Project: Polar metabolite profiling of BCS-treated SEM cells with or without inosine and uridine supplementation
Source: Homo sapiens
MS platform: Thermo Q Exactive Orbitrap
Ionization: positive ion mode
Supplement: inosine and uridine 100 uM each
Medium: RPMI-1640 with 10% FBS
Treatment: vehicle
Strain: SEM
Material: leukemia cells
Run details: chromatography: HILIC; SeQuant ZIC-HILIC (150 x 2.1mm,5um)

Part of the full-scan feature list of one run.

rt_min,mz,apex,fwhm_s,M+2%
9.09,331.065,2.2e5,24,-
9.09,377.166,1.6e5,137,-
9.09,646.043,1.3e5,15,-
9.09,350.089,1.3e5,22,-
9.09,160.097,1.2e5,6,-
9.09,295.211,1.1e5,16,-
9.09,280.162,1.1e5,18,-
9.11,125.076,1.5e5,60,-
9.11,791.152,1.5e5,17,-
9.11,140.034,1.3e5,10,-
9.11,507.078,1.3e5,7,-
9.11,204.082,1.2e5,14,-
9.11,238.092,1.1e5,22,-
9.11,774.598,1.0e5,12,-
9.11,428.384,8.8e4,10,-
9.11,283.175,8.1e4,16,-
9.13,132.077,7.0e5,5,-
9.13,652.051,3.1e5,20,-
9.13,262.092,1.7e5,13,-
9.13,324.059,1.6e5,14,-
9.13,97.028,1.1e5,10,-
9.13,365.081,8.5e4,9,-
9.13,422.337,8.4e4,9,-
9.15,184.140,9.0e5,7,-
9.15,184.005,6.4e5,9,-
9.15,168.065,4.9e5,18,-
9.15,615.153,2.4e5,16,-
9.15,198.185,1.5e5,179,-
9.15,260.053,1.5e5,15,-
9.15,166.128,1.4e5,9,-
9.15,208.169,1.4e5,54,-
9.15,380.118,1.2e5,28,-
9.15,416.001,1.2e5,25,-
9.15,200.164,1.1e5,20,-
9.15,166.086,1.1e5,15,-
9.16,335.058,4.1e5,33,-
9.16,126.055,3.0e5,25,-
9.16,166.078,2.2e5,14,-
9.16,151.096,1.7e5,86,-
9.16,433.330,1.5e5,14,-
9.16,426.991,1.2e5,14,-
9.16,148.108,1.1e5,12,-
9.18,320.060,6.9e5,35,-
9.18,218.066,1.3e5,40,-
9.18,127.039,1.2e5,24,-
9.18,290.268,1.1e5,16,-
9.20,144.065,8.8e5,21,-
9.20,255.064,2.0e5,12,-
9.20,308.097,2.0e5,38,-
9.20,96.044,1.7e5,36,-
9.20,814.629,1.6e5,30,-
9.20,680.478,1.5e5,64,-
9.20,392.118,1.2e5,25,-
9.20,71.939,1.1e5,91,-
9.20,422.109,1.1e5,6,-
9.20,378.102,9.6e4,8,-
9.20,371.315,9.6e4,6,-
9.22,450.018,2.6e5,39,-
9.22,214.180,2.1e5,74,-
9.22,347.096,1.9e5,16,-
9.22,703.573,1.6e5,30,-
9.22,242.066,1.4e5,16,-
9.22,366.083,1.1e5,12,-
9.22,323.108,1.0e5,15,-
9.24,649.464,3.6e5,45,-
9.24,276.118,3.1e5,16,-
9.24,757.087,3.0e5,15,-
9.24,490.140,2.6e5,20,-
9.24,166.079,2.6e5,22,-
9.24,178.071,2.2e5,29,-
9.24,323.060,1.7e5,42,-
9.24,148.066,1.6e5,9,-
9.24,72.044,1.5e5,62,-
9.24,138.019,1.3e5,10,-
9.24,384.094,1.0e5,17,-
9.24,514.121,1.0e5,35,-
9.24,167.078,9.1e4,10,-
9.24,166.026,8.2e4,15,-
9.26,307.065,6.9e5,37,-
9.26,215.055,4.4e5,17,-
9.26,424.089,2.8e5,17,-
9.26,348.070,2.8e5,24,-
9.26,184.054,2.1e5,21,-
9.26,130.055,1.5e5,24,-
9.26,167.068,1.1e5,13,-
9.26,127.050,1.1e5,22,-
9.26,168.069,8.1e4,25,-
9.28,325.076,7.0e5,24,-
9.28,446.094,3.6e5,17,-
9.28,279.071,3.3e5,46,-
9.28,271.044,2.7e5,25,-
9.28,131.162,2.3e5,81,-
9.28,235.056,2.3e5,27,-
9.28,329.047,1.9e5,28,-
9.28,245.194,1.4e5,118,-
9.28,123.092,1.1e5,58,-
9.28,473.032,9.9e4,17,-
9.30,128.034,5.8e5,29,-
9.30,208.045,5.2e5,25,-
9.30,263.076,5.0e5,43,-
9.30,233.065,4.9e5,16,-
9.30,245.065,3.4e5,27,-
9.30,365.105,3.2e5,27,-
9.30,234.060,2.5e5,27,-
9.30,160.060,2.2e5,38,-
9.30,417.044,2.0e5,37,-
9.30,386.092,1.4e5,25,-
9.30,144.029,1.3e5,37,-
9.30,150.112,1.1e5,10,-
9.32,329.061,3.7e5,45,-
9.32,190.034,3.4e5,20,-
9.32,235.092,3.2e5,16,-
9.32,412.089,2.9e5,25,-
9.32,215.066,2.9e5,20,-
9.32,361.116,2.5e5,23,-
9.32,301.066,2.1e5,21,-
9.32,451.119,1.9e5,34,-
9.32,277.139,1.9e5,9,-
9.32,277.055,1.8e5,32,-
9.32,187.071,1.8e5,14,-
9.32,425.053,1.7e5,12,-
9.32,211.169,1.6e5,100,-
9.32,444.134,1.6e5,29,-
9.32,297.134,1.3e5,96,-
9.32,184.102,1.3e5,10,-
9.32,171.040,1.2e5,18,-
9.32,167.034,1.1e5,27,-
9.32,213.160,1.0e5,17,-
9.32,232.093,1.0e5,25,-
9.34,228.071,9.0e5,13,-
9.34,131.034,8.0e5,28,-
9.34,156.029,7.6e5,25,-
9.34,129.018,6.7e5,25,-
9.34,146.045,4.7e5,27,-
9.34,433.039,4.4e5,20,-
9.34,215.016,4.1e5,17,-
9.34,157.013,4.1e5,17,-
9.34,402.087,3.6e5,7,-
9.34,349.054,3.1e5,15,-
9.34,407.043,3.0e5,14,-
9.34,354.336,2.9e5,41,-
9.34,381.042,2.6e5,30,-
9.34,225.072,2.4e5,27,-
9.34,164.055,2.4e5,20,-
9.34,216.050,2.4e5,22,-
9.34,207.061,2.0e5,45,-
9.34,193.034,2.0e5,10,-
9.34,211.045,1.8e5,14,-
9.34,137.046,1.7e5,13,-
9.34,173.056,1.7e5,49,-
9.34,746.604,1.7e5,66,-
9.34,189.051,1.7e5,14,-
9.34,287.087,1.5e5,21,-
9.34,172.024,1.5e5,37,-
9.34,100.039,1.5e5,25,-
9.34,351.092,1.5e5,30,-
9.34,280.162,1.3e5,15,-
9.34,232.101,1.2e5,17,-
9.34,95.013,1.1e5,14,-
9.34,321.079,1.0e5,12,-
9.34,126.019,9.0e4,16,-
9.34,570.456,8.6e4,7,-
9.36,132.029,3.6e5,17,-
9.36,175.024,2.9e5,15,-
9.36,249.000,2.0e5,18,-
9.36,154.050,1.5e5,69,-
9.36,415.028,1.3e5,17,-
9.36,410.128,1.2e5,17,-
9.36,142.026,1.1e5,13,-
9.36,308.069,9.2e4,14,-
9.36,253.067,8.8e4,13,-
9.38,291.082,6.2e5,15,-
9.38,122.081,3.8e5,193,-
9.38,184.057,2.3e5,22,-
9.38,427.087,2.1e5,17,-
9.38,241.031,1.8e5,21,-
9.38,361.076,1.5e5,24,-
9.38,256.175,1.2e5,48,-
9.38,148.013,1.2e5,9,-
9.38,445.098,1.2e5,18,-
9.38,314.146,1.1e5,15,-
9.38,708.487,1.1e5,48,-
9.38,230.175,1.1e5,140,-
9.38,438.095,1.0e5,15,-
9.38,197.056,1.0e5,13,-
9.38,245.027,9.5e4,12,-
9.38,228.050,9.1e4,14,-
9.39,428.083,6.6e5,21,-
9.39,184.141,4.5e5,19,-
9.39,451.049,3.7e5,17,-
9.39,472.129,3.6e5,24,-
9.39,266.087,3.6e5,38,-
9.39,206.066,3.0e5,29,-
9.39,285.094,2.6e5,219,-
9.39,442.099,1.7e5,44,-
9.39,524.105,1.5e5,22,-
9.39,426.124,1.4e5,57,-
9.39,168.029,1.4e5,7,-
9.39,275.037,1.3e5,16,-
9.39,409.076,1.1e5,12,-
9.39,371.315,1.0e5,25,-
9.39,813.682,1.0e5,24,-
9.39,310.076,1.0e5,12,-
9.39,186.124,7.6e4,12,-
9.41,113.023,1.7e5,31,-
9.41,379.086,1.3e5,17,-
9.41,270.059,1.2e5,7,-
9.41,199.144,1.1e5,16,-
9.41,235.031,1.0e5,9,-
9.41,774.634,1.0e5,9,-
9.41,147.029,9.1e4,8,-
9.43,262.103,3.0e5,16,-
9.43,288.071,2.6e5,22,-
9.43,314.108,2.4e5,43,-
9.43,335.097,2.3e5,24,-
9.43,449.034,1.6e5,9,-
9.43,256.030,1.5e5,24,-
9.43,212.055,1.4e5,35,-
9.43,607.101,1.4e5,12,-
9.43,283.078,1.3e5,45,-
9.43,307.076,1.2e5,13,-
9.43,432.042,1.2e5,17,-
9.43,407.081,1.2e5,15,-
9.43,389.070,1.1e5,12,-
9.43,189.039,1.0e5,7,-
9.43,244.045,1.0e5,8,-
9.43,127.050,9.7e4,45,-
9.43,292.085,8.3e4,7,-
9.45,112.039,7.7e5,84,-
9.45,204.050,4.6e5,14,-
9.45,353.107,1.8e5,31,-
9.45,273.071,1.7e5,21,-
9.45,367.098,1.5e5,73,-
9.45,188.091,1.5e5,94,-
9.45,507.078,1.3e5,10,-
9.45,332.045,1.3e5,18,-
9.45,373.074,1.3e5,48,-
9.45,193.159,1.3e5,128,-
9.45,140.034,8.7e4,86,-
9.47,339.345,5.2e5,195,-
9.47,184.144,1.7e5,15,-
9.47,219.057,1.6e5,37,-
9.47,190.107,1.5e5,140,-
9.47,444.079,1.5e5,10,-
9.47,172.141,8.8e4,14,-
9.49,358.097,9.1e5,31,-
9.49,158.154,5.8e5,213,-
9.49,236.076,2.8e5,24,-
9.49,270.102,2.2e5,180,-
9.49,187.021,1.5e5,7,-
9.49,209.154,1.3e5,178,-
9.49,414.076,7.7e4,8,-
9.51,221.077,5.1e5,14,-
9.51,184.009,3.3e5,8,-
9.51,90.091,3.0e5,85,-
9.51,375.090,2.0e5,36,-
9.51,478.083,1.4e5,29,-
9.51,422.337,1.1e5,56,-
9.51,401.070,1.1e5,10,-
9.51,242.175,9.0e4,12,-
9.53,264.071,3.0e5,34,-
9.53,379.026,1.8e5,21,-
9.53,163.112,9.7e4,8,-
9.53,411.113,9.3e4,12,-
9.55,338.076,2.0e5,13,-
9.55,412.389,1.5e5,78,-
9.55,312.114,1.1e5,109,-
9.55,470.113,8.0e4,19,-
9.57,276.071,6.2e5,29,-
9.57,304.065,3.5e5,28,-
9.57,251.087,3.0e5,12,-
9.57,384.076,2.7e5,25,-
9.57,227.183,2.1e5,225,-
9.57,332.060,2.1e5,24,-
9.57,390.063,2.0e5,46,-
9.57,246.060,1.9e5,57,-
9.57,338.119,1.9e5,8,-
9.57,405.113,1.8e5,21,-
9.57,232.140,9.9e4,15,-
9.57,128.107,8.3e4,28,-
9.59,322.076,8.1e5,12,-
9.59,365.082,6.4e5,8,-
9.59,339.103,4.8e5,10,-
9.59,457.303,2.6e5,286,-
9.59,721.505,2.5e5,68,-
9.59,202.071,1.9e5,16,-
9.59,155.045,1.9e5,39,-
9.59,391.086,1.6e5,43,-
9.59,300.201,1.2e5,110,-
9.59,449.090,1.2e5,41,-
9.59,283.018,9.3e4,9,-
9.61,260.076,9.0e5,9,-
9.61,300.068,8.9e5,5,-
9.61,303.082,7.8e5,9,-
9.61,132.077,7.7e5,9,-
9.61,201.087,7.1e5,9,-
9.61,343.114,6.8e5,8,-
9.61,259.092,6.6e5,12,-
9.61,219.097,6.2e5,7,-
9.61,195.076,6.1e5,10,-
9.61,214.071,5.2e5,8,-
9.61,229.082,5.0e5,7,-
9.61,274.103,4.9e5,7,-
9.61,129.066,4.9e5,9,-
9.61,265.103,4.3e5,8,-
9.61,203.066,4.2e5,7,-
9.61,256.092,4.0e5,5,-
9.61,255.008,3.7e5,28,-
9.61,242.066,3.5e5,10,-
9.61,217.082,3.4e5,12,-
9.61,276.119,3.3e5,7,-
9.61,262.092,3.2e5,8,-
9.61,194.085,3.1e5,13,-
9.61,216.087,3.0e5,14,-
9.61,155.081,2.8e5,5,-
9.61,149.071,2.7e5,5,-
9.61,433.095,2.7e5,28,-
9.61,306.081,2.7e5,10,-
9.61,143.081,2.5e5,7,-
9.61,292.113,2.5e5,16,-
9.61,209.003,2.5e5,15,-
9.61,236.998,2.4e5,5,-
9.61,344.058,2.4e5,13,-
9.61,141.066,2.4e5,12,-
9.61,305.097,2.3e5,7,-
9.61,174.998,2.3e5,8,-
9.61,318.079,2.2e5,9,-
9.61,196.060,2.1e5,16,-
9.61,303.068,2.0e5,14,-
9.61,234.097,2.0e5,8,-
9.61,245.077,2.0e5,14,-
9.61,364.098,2.0e5,12,-
9.61,280.101,1.8e5,12,-
9.61,168.069,1.7e5,9,-
9.61,390.102,1.7e5,10,-
9.61,436.108,1.6e5,58,-
9.61,251.095,1.6e5,22,-
9.61,137.071,1.5e5,15,-
9.61,224.055,1.5e5,9,-
9.61,166.085,1.5e5,10,-
9.61,129.102,1.4e5,28,-
9.61,316.064,1.4e5,14,-
9.61,157.061,1.4e5,9,-
9.61,428.384,1.3e5,52,-
9.61,142.050,1.1e5,13,-
9.61,358.367,1.0e5,48,-
9.63,101.071,6.3e5,15,-
9.63,320.108,3.5e5,10,-
9.63,368.082,2.1e5,28,-
9.63,125.071,1.9e5,34,-
9.63,408.113,1.8e5,15,-
9.63,357.055,1.7e5,13,-
9.63,410.373,1.2e5,55,-
9.63,95.060,8.7e4,24,-
9.63,400.305,7.9e4,13,-
9.63,172.061,7.9e4,14,-
9.65,335.073,5.7e5,13,-
9.65,150.128,2.2e5,195,-
9.65,290.145,2.0e5,15,-
9.65,248.087,1.9e5,20,-
9.65,302.243,9.6e4,23,-
9.65,156.102,8.2e4,26,-
9.67,184.049,2.0e5,20,-
9.67,142.123,7.5e4,22,-
9.67,182.081,7.0e4,15,-
9.68,263.054,1.6e5,29,-
9.68,265.111,1.2e5,44,-
9.70,444.379,3.8e5,341,-
9.70,281.139,1.2e5,93,-
9.70,172.116,7.5e4,6,-
9.70,438.095,6.1e4,6,-
9.72,234.077,3.7e5,31,-
9.72,460.110,9.8e4,15,-
9.72,703.573,9.5e4,27,-
9.72,285.058,9.3e4,12,-
9.72,163.133,8.3e4,10,-
9.72,507.078,7.0e4,8,-
9.74,319.063,7.4e5,45,-
9.74,304.161,1.2e5,16,-
9.74,263.049,1.2e5,22,-
9.74,868.136,1.2e5,15,-
9.74,463.088,7.9e4,7,-
9.76,447.074,2.3e5,22,-
9.76,387.070,1.5e5,12,-
9.76,421.095,7.4e4,10,-
9.76,506.257,7.1e4,10,-
9.76,138.076,6.7e4,10,-
9.78,184.140,2.7e5,37,-
9.78,264.047,1.7e5,31,-
9.78,262.139,1.4e5,12,-
9.78,81.045,9.1e4,21,-
9.78,346.087,7.8e4,9,-
9.78,188.128,7.6e4,13,-
9.80,184.066,4.4e5,40,-
9.80,223.075,3.1e5,17,-
9.80,329.061,2.8e5,23,-
9.80,184.008,2.6e5,11,-
9.80,312.092,2.1e5,57,-
9.80,431.079,2.0e5,28,-
9.80,333.021,1.2e5,12,-
